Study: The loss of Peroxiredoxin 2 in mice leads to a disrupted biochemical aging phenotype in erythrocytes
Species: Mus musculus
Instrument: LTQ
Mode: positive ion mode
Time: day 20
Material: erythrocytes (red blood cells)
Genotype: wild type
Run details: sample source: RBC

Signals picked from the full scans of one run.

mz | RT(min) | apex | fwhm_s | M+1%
802.5 | 5.22 | 2.9e4 | 4 | -
672.4 | 5.22 | 2.7e4 | 5 | -
236.2 | 5.22 | 2.6e4 | 8 | -
457.3 | 5.22 | 2.0e4 | 4 | -
612.6 | 5.22 | 1.6e4 | 3 | -
276.1 | 5.22 | 9.3e4 | 2 | -
320.0 | 5.22 | 7.8e4 | 3 | -
259.1 | 5.22 | 5.9e4 | 2 | -
195.2 | 5.22 | 5.2e4 | 12 | -
281.3 | 5.22 | 4.6e4 | 2 | -
782.5 | 5.22 | 3.5e4 | 2 | -
605.5 | 5.22 | 3.0e4 | 3 | -
416.3 | 5.22 | 2.9e4 | 5 | -
479.6 | 5.22 | 1.2e4 | 4 | -
507.4 | 5.22 | 1.2e4 | 4 | -
824.6 | 5.23 | 8.9e4 | 4 | -
840.3 | 5.23 | 5.8e4 | 2 | -
803.5 | 5.23 | 4.0e4 | 3 | -
603.3 | 5.23 | 3.8e4 | 3 | 38
807.3 | 5.23 | 3.7e4 | 2 | -
477.5 | 5.23 | 3.7e4 | 2 | -
601.3 | 5.23 | 3.3e4 | 3 | 58
406.5 | 5.23 | 3.3e4 | 3 | -
841.6 | 5.23 | 2.7e4 | 4 | -
551.1 | 5.23 | 2.4e4 | 3 | -
548.4 | 5.23 | 2.1e4 | 4 | -
505.3 | 5.23 | 2.0e4 | 2 | -
250.2 | 5.23 | 1.9e4 | 6 | -
620.5 | 5.23 | 1.3e4 | 4 | -
368.3 | 5.24 | 8.0e4 | 4 | -
366.3 | 5.24 | 6.0e4 | 3 | -
546.2 | 5.24 | 3.6e4 | 3 | -
783.0 | 5.24 | 3.3e4 | 3 | -
784.0 | 5.24 | 3.1e4 | 2 | -
568.4 | 5.24 | 2.7e4 | 3 | -
468.0 | 5.24 | 2.4e4 | 5 | -
511.7 | 5.24 | 2.0e4 | 4 | -
451.3 | 5.24 | 1.7e4 | 3 | -
617.2 | 5.24 | 1.5e4 | 4 | -
413.2 | 5.24 | 7.3e4 | 10 | -
265.3 | 5.24 | 6.9e4 | 3 | 27
244.1 | 5.24 | 6.9e4 | 2 | -
363.3 | 5.24 | 6.0e4 | 5 | -
257.4 | 5.24 | 4.0e4 | 2 | -
211.2 | 5.24 | 3.9e4 | 6 | -
710.1 | 5.24 | 2.6e4 | 6 | -
231.2 | 5.24 | 2.4e4 | 8 | -
153.2 | 5.24 | 2.4e4 | 11 | -
190.2 | 5.24 | 1.6e4 | 4 | -
365.2 | 5.25 | 8.3e4 | 2 | -
839.9 | 5.25 | 6.5e4 | 4 | -
213.2 | 5.25 | 5.5e4 | 3 | -
808.3 | 5.25 | 5.0e4 | 4 | -
822.5 | 5.25 | 4.9e4 | 4 | -
408.2 | 5.25 | 4.6e4 | 2 | -
263.2 | 5.25 | 4.3e4 | 3 | -
589.9 | 5.25 | 4.1e4 | 2 | 44
786.5 | 5.25 | 3.9e4 | 2 | -
242.3 | 5.25 | 3.8e4 | 4 | -
364.1 | 5.25 | 3.3e4 | 2 | -
718.3 | 5.25 | 3.0e4 | 2 | -
635.4 | 5.25 | 2.9e4 | 5 | -
212.2 | 5.25 | 2.9e4 | 15 | -
785.8 | 5.25 | 2.6e4 | 3 | -
228.1 | 5.25 | 2.5e4 | 5 | -
467.1 | 5.25 | 2.5e4 | 6 | -
586.3 | 5.25 | 2.1e4 | 5 | -
508.1 | 5.25 | 2.1e4 | 3 | -
817.2 | 5.25 | 2.0e4 | 3 | -
654.3 | 5.25 | 2.0e4 | 4 | -
696.8 | 5.25 | 1.9e4 | 3 | -
726.5 | 5.25 | 1.8e4 | 2 | -
646.6 | 5.26 | 8.6e4 | 1 | -
866.8 | 5.26 | 4.4e4 | 4 | -
239.2 | 5.26 | 4.1e4 | 15 | -
595.4 | 5.26 | 2.4e4 | 4 | -
220.0 | 5.26 | 2.2e4 | 4 | -
523.2 | 5.26 | 2.2e4 | 6 | -
776.8 | 5.26 | 2.0e4 | 4 | -
735.4 | 5.26 | 2.0e4 | 8 | -
221.2 | 5.26 | 1.8e4 | 9 | -
634.8 | 5.26 | 1.6e4 | 6 | -
276.1 | 5.26 | 5.8e4 | 2 | -
838.8 | 5.26 | 5.4e4 | 4 | -
674.3 | 5.26 | 4.2e4 | 3 | -
866.4 | 5.26 | 3.7e4 | 5 | -
692.0 | 5.26 | 2.8e4 | 4 | -
651.4 | 5.26 | 2.1e4 | 3 | -
218.1 | 5.26 | 2.1e4 | 7 | -
531.6 | 5.26 | 2.0e4 | 7 | -
711.1 | 5.26 | 1.7e4 | 2 | -
226.2 | 5.26 | 1.6e4 | 7 | -
479.0 | 5.27 | 7.2e4 | 5 | 47
337.1 | 5.27 | 7.1e4 | 2 | -
861.1 | 5.27 | 6.8e4 | 5 | -
454.1 | 5.27 | 6.3e4 | 3 | -
788.2 | 5.27 | 6.2e4 | 3 | 44
833.8 | 5.27 | 4.4e4 | 6 | -
255.2 | 5.27 | 4.3e4 | 2 | -
496.3 | 5.27 | 3.2e4 | 5 | -
